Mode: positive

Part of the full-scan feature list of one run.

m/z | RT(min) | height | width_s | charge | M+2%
522.231 | 5.30 | 1.3e2 | 7 | - | -
492.115 | 5.30 | 1.3e2 | 4 | - | -
331.075 | 5.31 | 1.1e2 | 3 | - | -
829.168 | 5.32 | 1.2e2 | 5 | - | -
463.113 | 5.33 | 3.9e2 | 3 | 1 | -
214.175 | 5.33 | 2.1e2 | 3 | - | -
195.132 | 5.36 | 8.3e1 | 4 | - | -
520.223 | 5.40 | 9.9e1 | 8 | 1 | -
719.206 | 5.46 | 1.7e2 | 4 | - | -
659.185 | 5.47 | 2.3e2 | 4 | 1 | -
744.200 | 5.50 | 1.6e2 | 3 | - | -
831.216 | 5.51 | 6.3e2 | 3 | 1 | 17
493.122 | 5.52 | 9.5e2 | 3 | 1 | -
745.189 | 5.52 | 2.4e2 | 4 | 1 | -
689.191 | 5.54 | 1.3e3 | 3 | 1 | -
801.214 | 5.57 | 1.1e2 | 3 | - | -
659.184 | 5.64 | 3.6e2 | 3 | - | -
719.204 | 5.65 | 2.3e2 | 3 | 1 | 13
801.207 | 5.67 | 6.8e2 | 3 | 1 | -
803.230 | 5.67 | 1.3e2 | 4 | - | -
771.229 | 5.67 | 9.7e1 | 3 | - | -
567.159 | 5.70 | 1.8e2 | 3 | 1 | -
689.193 | 5.73 | 1.3e3 | 3 | 1 | -
773.249 | 5.73 | 1.2e2 | 4 | 1 | -
771.201 | 5.75 | 1.0e2 | 4 | 1 | -
213.143 | 5.77 | 1.7e2 | 4 | - | -
411.029 | 5.78 | 4.7e2 | 3 | 1 | -
579.122 | 5.81 | 2.4e2 | 4 | 1 | -
699.180 | 6.05 | 2.5e2 | 4 | 1 | -
775.190 | 6.05 | 9.9e1 | 4 | 1 | -
659.184 | 6.08 | 2.0e2 | 3 | - | -
689.197 | 6.14 | 2.9e2 | 5 | 1 | -
689.194 | 6.28 | 1.6e2 | 4 | - | -
430.121 | 6.32 | 1.7e2 | 4 | 1 | -
399.193 | 6.32 | 1.6e2 | 3 | - | -
179.139 | 6.32 | 9.7e1 | 5 | - | -
729.186 | 6.47 | 7.7e1 | 4 | - | -
158.959 | 6.77 | 1.5e2 | 122 | - | -
331.074 | 7.07 | 4.6e2 | 5 | - | -
527.147 | 7.10 | 2.4e2 | 5 | - | -
351.208 | 7.15 | 4.6e2 | 5 | - | -
275.195 | 7.15 | 4.2e2 | 6 | 1 | 6
710.360 | 7.15 | 1.7e2 | 4 | 1 | -
195.133 | 7.15 | 1.2e2 | 5 | 1 | -
364.127 | 7.17 | 1.6e2 | 5 | - | -
527.147 | 7.30 | 1.1e2 | 3 | 1 | -
527.139 | 7.32 | 9.3e1 | 5 | - | -
353.223 | 7.58 | 3.8e2 | 7 | - | -
295.221 | 7.58 | 2.3e2 | 7 | 1 | -
195.133 | 7.58 | 1.5e2 | 6 | - | -
277.212 | 7.58 | 1.5e2 | 4 | 1 | -
714.389 | 7.59 | 1.4e2 | 5 | - | -
598.309 | 7.66 | 1.6e2 | 4 | - | -
599.314 | 7.66 | 1.0e2 | 3 | - | -
482.223 | 7.68 | 5.5e2 | 6 | 1 | -
179.136 | 7.68 | 5.4e2 | 8 | - | -
197.150 | 7.68 | 2.0e2 | 7 | - | -
485.234 | 7.68 | 1.2e2 | 7 | - | -
271.078 | 7.68 | 1.1e2 | 5 | - | -
161.126 | 7.69 | 4.1e2 | 8 | - | -
269.077 | 7.69 | 1.4e2 | 5 | - | -
279.088 | 7.69 | 1.4e2 | 6 | 1 | -
180.143 | 7.69 | 1.1e2 | 6 | - | -
238.062 | 7.70 | 1.6e2 | 7 | - | -
237.143 | 7.70 | 1.0e2 | 7 | - | -
279.085 | 7.70 | 1.5e2 | 6 | - | -
269.080 | 7.72 | 1.4e2 | 4 | 1 | -
158.958 | 8.05 | 1.5e2 | 138 | - | -
409.153 | 9.03 | 3.4e2 | 16 | 1 | -
432.230 | 9.03 | 1.7e2 | 18 | 1 | -
105.067 | 9.03 | 1.1e2 | 17 | - | -
404.199 | 9.04 | 1.2e2 | 13 | - | -
795.322 | 9.04 | 1.1e2 | 15 | 1 | -
387.169 | 9.05 | 8.8e2 | 16 | 1 | -
466.214 | 9.05 | 8.5e1 | 8 | - | -
418.213 | 9.07 | 2.2e2 | 19 | - | -
404.202 | 9.22 | 8.6e1 | 5 | - | -
410.155 | 9.22 | 7.7e1 | 6 | - | -
158.958 | 10.27 | 1.1e2 | 53 | - | -
519.317 | 10.37 | 1.3e2 | 4 | - | -
353.260 | 10.47 | 1.1e2 | 6 | - | -
699.335 | 10.48 | 1.2e2 | 7 | - | -
476.264 | 10.55 | 1.5e2 | 8 | 1 | -
518.311 | 10.60 | 5.3e2 | 23 | 1 | -
158.959 | 10.92 | 9.4e1 | 15 | - | -
333.235 | 11.01 | 1.4e2 | 13 | 1 | -
158.959 | 11.24 | 7.7e1 | 7 | - | -
333.233 | 11.30 | 1.3e2 | 5 | 1 | -
478.282 | 11.37 | 3.8e2 | 9 | - | -
335.249 | 11.37 | 1.1e2 | 7 | - | -
335.254 | 11.38 | 1.0e2 | 7 | - | -
479.286 | 11.39 | 9.8e1 | 9 | - | -
522.295 | 11.41 | 1.4e2 | 6 | - | -
520.326 | 11.42 | 1.0e3 | 9 | 1 | -
353.259 | 11.49 | 9.5e1 | 8 | - | -
537.294 | 11.50 | 8.9e1 | 8 | - | -
522.292 | 11.50 | 8.8e1 | 9 | - | -
537.289 | 11.51 | 9.3e1 | 11 | - | -
353.265 | 11.53 | 1.0e2 | 4 | - | -
335.253 | 11.53 | 1.0e2 | 6 | - | -
379.299 | 11.96 | 8.0e1 | 12 | - | -
401.280 | 11.97 | 2.6e2 | 19 | - | -
357.255 | 11.97 | 2.3e2 | 13 | - | -
335.269 | 11.97 | 1.5e2 | 5 | - | -
445.305 | 11.97 | 1.4e2 | 17 | - | -
313.230 | 11.98 | 1.4e2 | 18 | - | -
379.292 | 11.98 | 7.8e1 | 7 | - | -
335.268 | 12.06 | 1.2e2 | 13 | - | -
496.329 | 12.09 | 3.8e2 | 19 | 1 | -
415.295 | 12.15 | 7.8e1 | 17 | - | -
522.341 | 12.18 | 9.7e1 | 11 | - | -
371.271 | 12.19 | 7.7e1 | 12 | - | -
522.349 | 12.43 | 8.2e1 | 8 | - | -
429.309 | 12.87 | 8.2e1 | 24 | - | -
311.252 | 13.53 | 1.5e2 | 28 | - | -
505.247 | 13.61 | 8.9e1 | 3 | - | -
505.246 | 13.72 | 9.2e1 | 7 | - | -
139.985 | 13.88 | 8.1e1 | 45 | - | -
465.253 | 14.26 | 8.0e1 | 8 | - | -
465.253 | 14.38 | 7.9e1 | 14 | - | -
465.253 | 14.66 | 7.8e1 | 9 | - | -
313.268 | 14.72 | 9.0e1 | 18 | - | -
507.259 | 15.01 | 8.4e1 | 6 | - | -
507.260 | 15.12 | 8.8e1 | 14 | - | -
140.992 | 15.13 | 8.8e1 | 23 | - | -
112.012 | 15.16 | 3.8e2 | 51 | - | -
184.982 | 15.17 | 1.2e2 | 32 | - | -
143.957 | 15.20 | 1.4e2 | 54 | - | -
100.506 | 15.21 | 1.9e2 | 45 | - | -
139.985 | 15.23 | 1.8e2 | 53 | - | -
113.012 | 15.25 | 8.2e1 | 45 | - | -
111.517 | 15.26 | 1.4e2 | 46 | - | -
112.514 | 15.28 | 8.7e1 | 44 | - | -
111.013 | 15.29 | 7.3e2 | 58 | - | -
592.561 | 15.29 | 7.7e1 | 6 | - | -
534.490 | 15.30 | 8.3e1 | 8 | - | -
550.521 | 15.30 | 8.2e1 | 12 | - | -
536.501 | 15.32 | 9.7e1 | 5 | - | -
550.513 | 15.32 | 9.0e1 | 3 | - | -
580.568 | 15.34 | 7.7e1 | 5 | - | -
524.511 | 15.36 | 8.8e1 | 10 | - | -
140.988 | 15.37 | 9.6e1 | 3 | - | -
576.539 | 15.37 | 8.1e1 | 6 | - | -
522.497 | 15.39 | 7.7e1 | 4 | - | -
550.520 | 15.41 | 1.1e2 | 14 | - | -
510.490 | 15.41 | 8.2e1 | 17 | 1 | -
140.993 | 15.42 | 7.8e1 | 25 | - | -
536.510 | 15.42 | 9.0e1 | 6 | - | -
608.594 | 15.48 | 9.0e1 | 8 | - | -
576.534 | 15.49 | 8.7e1 | 5 | - | -
184.982 | 15.50 | 1.0e2 | 26 | - | -
594.578 | 15.53 | 7.7e1 | 20 | - | -
534.489 | 15.54 | 7.7e1 | 16 | - | -
566.553 | 15.55 | 1.0e2 | 14 | - | -
510.485 | 15.55 | 8.4e1 | 5 | - | -
580.565 | 15.56 | 8.9e1 | 7 | 1 | -
592.568 | 15.57 | 9.5e1 | 20 | 1 | -
522.490 | 15.59 | 8.7e1 | 16 | - | -
634.619 | 15.59 | 8.6e1 | 5 | - | -
604.566 | 15.59 | 7.8e1 | 15 | - | -
574.520 | 15.62 | 7.8e1 | 45 | - | -
550.517 | 15.63 | 1.0e2 | 5 | - | -
620.602 | 15.63 | 7.9e1 | 13 | - | -
604.560 | 15.64 | 7.8e1 | 2 | - | -
552.537 | 15.64 | 1.2e2 | 52 | - | -
592.565 | 15.64 | 9.7e1 | 3 | - | -
606.585 | 15.65 | 9.6e1 | 23 | - | -
548.505 | 15.65 | 8.8e1 | 32 | - | -
554.552 | 15.66 | 9.6e1 | 13 | 1 | -
618.589 | 15.66 | 8.3e1 | 8 | - | -
407.326 | 15.67 | 1.1e2 | 11 | - | -
510.492 | 15.67 | 7.8e1 | 3 | - | -
580.569 | 15.68 | 1.1e2 | 5 | - | -
536.508 | 15.68 | 1.0e2 | 23 | - | -
568.572 | 15.68 | 8.4e1 | 6 | - | -
338.332 | 15.69 | 2.3e2 | 8 | - | -
536.501 | 15.69 | 8.9e1 | 5 | - | -
406.320 | 15.70 | 3.9e2 | 11 | - | -
510.487 | 15.70 | 8.1e1 | 13 | - | -
560.506 | 15.70 | 7.8e1 | 33 | - | -
578.549 | 15.71 | 1.1e2 | 6 | - | -
540.536 | 15.71 | 1.1e2 | 33 | - | -
576.532 | 15.73 | 1.1e2 | 7 | - | -
592.566 | 15.75 | 1.2e2 | 16 | - | -
139.987 | 15.75 | 1.0e2 | 8 | - | -
602.554 | 15.75 | 8.7e1 | 13 | - | -
602.550 | 15.78 | 7.8e1 | 7 | - | -
524.505 | 15.80 | 1.1e2 | 54 | - | -
566.551 | 15.81 | 1.3e2 | 45 | - | -
622.611 | 15.81 | 8.5e1 | 21 | - | -
554.549 | 15.81 | 1.0e2 | 10 | - | -
634.619 | 15.81 | 8.7e1 | 5 | - | -
620.597 | 15.85 | 9.4e1 | 6 | - | -
648.620 | 15.86 | 7.8e1 | 8 | - | -
594.582 | 15.88 | 1.2e2 | 26 | - | -
576.538 | 15.89 | 1.1e2 | 55 | - | -
538.521 | 15.91 | 1.2e2 | 33 | - | -
522.491 | 15.91 | 9.0e1 | 18 | - | -
588.537 | 15.91 | 8.2e1 | 28 | 1 | -
596.593 | 15.91 | 8.2e1 | 10 | - | -
554.556 | 15.92 | 1.1e2 | 13 | - | -
616.563 | 15.92 | 8.4e1 | 12 | - | -
632.599 | 15.93 | 8.9e1 | 15 | - | -
406.318 | 15.94 | 1.1e2 | 5 | - | -
590.550 | 15.94 | 1.1e2 | 80 | - | -
620.598 | 15.94 | 9.3e1 | 3 | - | -
139.987 | 15.94 | 8.5e1 | 14 | - | -
568.564 | 15.95 | 1.0e2 | 15 | - | -
548.505 | 15.95 | 8.7e1 | 17 | - | -
578.552 | 15.98 | 1.4e2 | 51 | - | -
550.522 | 15.99 | 1.2e2 | 25 | - | -
618.585 | 16.01 | 1.1e2 | 21 | - | -
536.505 | 16.02 | 9.3e1 | 8 | - | -
568.561 | 16.02 | 9.2e1 | 3 | - | -
606.576 | 16.03 | 1.2e2 | 6 | - | -
636.630 | 16.03 | 8.6e1 | 30 | - | -
636.623 | 16.04 | 9.6e1 | 12 | - | -
310.303 | 16.05 | 5.4e2 | 5 | 1 | -
580.568 | 16.06 | 1.4e2 | 31 | - | -
226.949 | 16.06 | 7.8e1 | 15 | - | -
550.517 | 16.07 | 9.4e1 | 5 | - | -
602.552 | 16.07 | 8.1e1 | 30 | 1 | -
596.592 | 16.09 | 8.2e1 | 6 | - | -
604.568 | 16.12 | 1.1e2 | 32 | 1 | -
554.551 | 16.12 | 8.9e1 | 33 | - | -
618.580 | 16.13 | 1.0e2 | 8 | - | -
616.568 | 16.13 | 8.3e1 | 22 | 1 | -
592.568 | 16.13 | 1.3e2 | 15 | - | -
538.517 | 16.14 | 1.0e2 | 29 | - | -
622.618 | 16.14 | 9.6e1 | 5 | 1 | -
564.541 | 16.16 | 1.2e2 | 10 | - | -
562.526 | 16.17 | 9.3e1 | 6 | - | -
582.577 | 16.18 | 1.1e2 | 18 | - | -
406.318 | 16.18 | 8.3e1 | 7 | - | -
606.583 | 16.19 | 1.3e2 | 34 | - | -
618.587 | 16.19 | 1.0e2 | 8 | - | -
568.566 | 16.19 | 1.0e2 | 9 | - | -
336.320 | 16.20 | 8.7e1 | 5 | - | -
632.600 | 16.21 | 8.5e1 | 4 | - | -
636.624 | 16.23 | 9.5e1 | 35 | - | -
552.542 | 16.25 | 1.0e2 | 12 | - | -
650.641 | 16.25 | 8.8e1 | 18 | - | -
646.620 | 16.25 | 8.2e1 | 5 | 1 | -
604.565 | 16.26 | 1.1e2 | 24 | - | -
633.136 | 16.28 | 1.3e2 | 4 | - | -
648.628 | 16.28 | 9.2e1 | 16 | 1 | -
616.559 | 16.28 | 7.9e1 | 6 | - | -
592.565 | 16.30 | 1.2e2 | 37 | 1 | -
568.563 | 16.30 | 9.9e1 | 29 | - | -
632.597 | 16.31 | 1.0e2 | 6 | - | -
554.543 | 16.31 | 7.8e1 | 4 | - | -
594.581 | 16.32 | 1.3e2 | 30 | 1 | -
564.533 | 16.33 | 1.1e2 | 6 | - | -
580.564 | 16.34 | 1.2e2 | 36 | - | -
620.596 | 16.34 | 1.1e2 | 39 | - | -
596.591 | 16.34 | 8.8e1 | 10 | - | -
608.597 | 16.35 | 1.2e2 | 51 | - | -
610.606 | 16.35 | 9.1e1 | 13 | - | -
590.553 | 16.36 | 1.0e2 | 7 | - | -
634.610 | 16.36 | 9.3e1 | 23 | - | -
608.597 | 16.41 | 1.0e2 | 7 | - | -
582.587 | 16.41 | 8.5e1 | 3 | - | -
157.080 | 16.42 | 7.9e1 | 55 | - | -
144.979 | 16.43 | 8.0e1 | 33 | - | -
648.621 | 16.45 | 7.8e1 | 6 | - | -
582.580 | 16.47 | 1.0e2 | 11 | - | -
596.589 | 16.48 | 8.5e1 | 6 | - | -
648.629 | 16.53 | 8.2e1 | 4 | - | -
618.578 | 16.56 | 1.0e2 | 13 | - | -
552.534 | 16.56 | 9.5e1 | 36 | - | -
101.068 | 16.57 | 1.3e2 | 97 | - | -
562.514 | 16.57 | 7.7e1 | 15 | - | -
576.532 | 16.60 | 8.4e1 | 9 | - | -
594.585 | 16.61 | 1.1e2 | 9 | - | -
596.589 | 16.63 | 8.3e1 | 6 | - | -
582.575 | 16.67 | 8.3e1 | 5 | - | -
413.252 | 16.68 | 1.4e3 | 3 | - | -
414.262 | 16.68 | 4.4e2 | 4 | 1 | -
391.276 | 16.68 | 2.9e2 | 4 | 1 | -
803.527 | 16.68 | 2.2e2 | 4 | 1 | 19
149.019 | 16.68 | 7.8e1 | 4 | - | -
632.592 | 16.69 | 9.1e1 | 16 | - | -
604.558 | 16.70 | 1.1e2 | 5 | - | -
393.288 | 16.71 | 4.6e2 | 4 | - | -
582.585 | 16.71 | 1.1e2 | 5 | - | -
604.568 | 16.71 | 9.7e1 | 5 | - | -
226.947 | 16.72 | 1.5e2 | 44 | - | -
594.576 | 16.74 | 1.1e2 | 3 | - | -
566.556 | 16.74 | 1.1e2 | 5 | - | -
596.589 | 16.77 | 9.4e1 | 9 | - | -
158.961 | 16.78 | 9.1e1 | 28 | - | -
538.522 | 16.78 | 8.6e1 | 18 | - | -
554.544 | 16.82 | 8.0e1 | 19 | - | -
608.594 | 16.83 | 1.2e2 | 27 | - | -
594.577 | 16.84 | 1.1e2 | 3 | - | -
606.581 | 16.85 | 1.1e2 | 7 | - | -
576.531 | 16.85 | 8.7e1 | 3 | - | -
636.619 | 16.85 | 8.6e1 | 5 | - | -
610.610 | 16.85 | 7.7e1 | 3 | - | -
632.598 | 16.86 | 9.1e1 | 5 | - | -
634.610 | 16.87 | 1.0e2 | 20 | - | -
602.552 | 16.87 | 7.7e1 | 13 | - | -
636.625 | 16.89 | 8.6e1 | 9 | - | -
393.288 | 16.90 | 2.9e2 | 5 | 1 | -
590.549 | 16.90 | 9.2e1 | 10 | 1 | -
632.587 | 16.90 | 9.3e1 | 6 | - | -
536.155 | 16.91 | 2.3e2 | 5 | 1 | 35
541.108 | 16.91 | 1.4e2 | 5 | 1 | 39
592.570 | 16.91 | 1.3e2 | 7 | - | -
604.567 | 16.91 | 9.6e1 | 9 | - | -
616.571 | 16.91 | 8.2e1 | 5 | - | -
576.537 | 16.93 | 8.6e1 | 6 | - | -
596.597 | 16.95 | 9.0e1 | 3 | - | -
606.577 | 16.96 | 1.1e2 | 7 | - | -
158.964 | 16.97 | 8.6e1 | 5 | - | -
620.599 | 16.98 | 1.2e2 | 11 | - | -
608.589 | 16.99 | 1.2e2 | 4 | - | -
648.625 | 16.99 | 9.2e1 | 24 | - | -
339.331 | 17.02 | 1.2e3 | 4 | - | -
250.171 | 17.02 | 3.6e2 | 4 | 1 | -
340.344 | 17.02 | 2.8e2 | 4 | - | -
675.657 | 17.02 | 1.3e2 | 4 | - | -
676.655 | 17.02 | 1.1e2 | 20 | - | -
321.306 | 17.03 | 1.3e2 | 3 | 1 | -
578.546 | 17.03 | 1.1e2 | 2 | - | -
588.537 | 17.05 | 8.1e1 | 10 | - | -
604.566 | 17.06 | 1.3e2 | 7 | - | -
595.584 | 17.06 | 9.5e1 | 6 | - | -
538.519 | 17.06 | 8.9e1 | 12 | - | -
664.650 | 17.06 | 8.8e1 | 24 | - | -
564.533 | 17.07 | 1.2e2 | 33 | - | -
576.534 | 17.07 | 1.1e2 | 10 | - | -
624.620 | 17.07 | 8.9e1 | 24 | - | -
690.673 | 17.07 | 7.7e1 | 4 | - | -
592.563 | 17.07 | 1.5e2 | 16 | - | -
634.610 | 17.07 | 1.4e2 | 20 | - | -
566.549 | 17.07 | 1.4e2 | 59 | - | -
554.548 | 17.07 | 9.2e1 | 14 | - | -
606.582 | 17.08 | 1.6e2 | 26 | - | -
609.589 | 17.08 | 7.7e1 | 5 | - | -
595.574 | 17.09 | 9.0e1 | 4 | - | -
588.531 | 17.09 | 8.9e1 | 9 | - | -
554.555 | 17.09 | 8.7e1 | 4 | - | -
534.494 | 17.09 | 8.0e1 | 4 | - | -
582.576 | 17.10 | 1.1e2 | 17 | - | -
550.522 | 17.10 | 1.1e2 | 23 | - | -
581.570 | 17.10 | 7.8e1 | 21 | - | -
650.640 | 17.11 | 1.1e2 | 9 | - | -
636.621 | 17.12 | 1.3e2 | 20 | - | -
568.562 | 17.12 | 1.2e2 | 16 | 1 | -
616.562 | 17.12 | 1.1e2 | 19 | - | -
602.540 | 17.12 | 9.3e1 | 8 | - | -
635.602 | 17.12 | 7.9e1 | 4 | - | -
633.592 | 17.13 | 7.9e1 | 3 | - | -
618.579 | 17.14 | 1.4e2 | 45 | - | -
582.578 | 17.14 | 1.2e2 | 21 | - | -
662.635 | 17.14 | 1.1e2 | 8 | - | -
602.548 | 17.14 | 9.6e1 | 16 | - | -
607.581 | 17.14 | 9.4e1 | 20 | - | -
605.560 | 17.14 | 8.6e1 | 16 | - | -
524.504 | 17.14 | 8.1e1 | 23 | - | -
590.551 | 17.15 | 1.3e2 | 23 | - | -
610.610 | 17.15 | 1.1e2 | 13 | - | -
538.522 | 17.16 | 1.1e2 | 16 | - | -
692.674 | 17.16 | 8.3e1 | 18 | 1 | -
595.582 | 17.17 | 9.1e1 | 18 | - | -
536.507 | 17.17 | 1.0e2 | 38 | - | -
609.597 | 17.17 | 8.5e1 | 26 | - | -
604.568 | 17.18 | 1.3e2 | 9 | - | -
596.592 | 17.18 | 1.2e2 | 14 | - | -
576.529 | 17.18 | 1.1e2 | 12 | - | -
660.622 | 17.18 | 1.1e2 | 21 | 1 | -
644.594 | 17.18 | 1.0e2 | 52 | - | -
548.505 | 17.18 | 8.7e1 | 35 | 1 | -
666.670 | 17.18 | 8.5e1 | 6 | - | -
593.567 | 17.18 | 8.4e1 | 13 | - | -
688.658 | 17.18 | 8.3e1 | 6 | - | -
637.623 | 17.18 | 7.8e1 | 5 | - | -
620.595 | 17.19 | 1.5e2 | 47 | 1 | -
576.537 | 17.19 | 1.0e2 | 7 | - | -
616.570 | 17.19 | 8.8e1 | 7 | - | -
647.604 | 17.19 | 8.2e1 | 12 | - | -
648.623 | 17.20 | 1.4e2 | 39 | - | -
650.644 | 17.20 | 1.3e2 | 4 | - | -
633.600 | 17.20 | 8.1e1 | 5 | - | -
577.526 | 17.20 | 7.8e1 | 11 | - | -
672.617 | 17.20 | 7.7e1 | 4 | 1 | -
608.595 | 17.21 | 1.6e2 | 33 | - | -
580.566 | 17.21 | 1.5e2 | 35 | - | -
578.550 | 17.21 | 1.4e2 | 35 | 1 | -
540.535 | 17.21 | 1.0e2 | 44 | - | -
564.537 | 17.23 | 1.3e2 | 7 | - | -
632.594 | 17.23 | 1.2e2 | 24 | - | -
633.587 | 17.23 | 8.4e1 | 9 | - | -
421.320 | 17.23 | 2.4e2 | 12 | - | -
624.616 | 17.23 | 1.2e2 | 7 | - | -
552.538 | 17.23 | 1.1e2 | 14 | - | -
619.575 | 17.23 | 8.4e1 | 15 | - | -
702.665 | 17.23 | 7.7e1 | 18 | 1 | -
636.627 | 17.24 | 1.3e2 | 10 | - | -
